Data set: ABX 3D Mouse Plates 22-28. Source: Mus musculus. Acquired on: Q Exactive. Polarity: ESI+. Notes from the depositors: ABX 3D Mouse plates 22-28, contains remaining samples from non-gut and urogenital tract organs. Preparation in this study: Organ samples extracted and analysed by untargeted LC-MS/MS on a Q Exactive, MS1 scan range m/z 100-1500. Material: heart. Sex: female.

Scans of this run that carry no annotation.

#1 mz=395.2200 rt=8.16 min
mz,intensity
116.972,33
116.984,29
131.000,21
143.000,15
145.016,19
156.979,6
157.016,11
158.995,43
167.037,16
170.995,29
173.011,57
174.990,72
177.006,28
181.052,18
185.010,22
187.026,20
189.006,76
191.021,11
195.068,11
199.026,18
203.021,19
209.084,13
213.043,6
313.167,54
331.178,100
349.189,43
354.193,10
367.199,5

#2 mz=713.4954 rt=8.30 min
mz,intensity
90.977,10
184.073,3
242.155,21
243.138,4
260.165,15
261.147,4
270.149,19
288.160,30
306.170,30
316.155,14
327.226,9
334.165,100
335.170,5
352.176,76
353.180,8

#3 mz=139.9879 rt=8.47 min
mz,intensity
57.935,16
74.097,9
98.961,10
116.972,100
139.988,6

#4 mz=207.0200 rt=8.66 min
mz,intensity
115.964,100
116.972,4
133.975,21
156.991,4
165.991,8
184.002,11

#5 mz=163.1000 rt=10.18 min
mz,intensity
72.937,4
105.033,7
113.964,14
122.071,7
129.080,4
163.098,100

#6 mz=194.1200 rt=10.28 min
mz,intensity
53.002,4
58.066,13
58.992,5
78.995,5
135.044,62
194.117,100

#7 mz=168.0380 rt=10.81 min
mz,intensity
97.120,6
106.942,7
117.960,100
118.834,8
118.968,15
125.082,28
125.090,8
126.066,17
126.077,13
135.970,15
138.121,7
150.066,13

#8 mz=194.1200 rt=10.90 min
mz,intensity
58.066,12
86.991,6
87.977,10
126.066,7
135.044,69
159.979,6
194.117,100

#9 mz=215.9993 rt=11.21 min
mz,intensity
50.073,3
62.019,3
87.977,100
129.890,3
134.931,4
157.867,3
173.989,53

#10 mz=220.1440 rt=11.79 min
mz,intensity
87.977,12
97.076,11
109.076,5
123.092,5
124.087,20
136.087,17
137.108,6
138.959,7
148.087,5
156.970,23
161.107,37
162.066,7
162.091,6
162.103,42
175.099,5
176.118,4
177.114,7
177.138,4
178.097,14
178.109,7
178.134,27
179.092,6
179.116,5
179.130,16
202.134,6
203.117,6
204.113,6
220.143,100
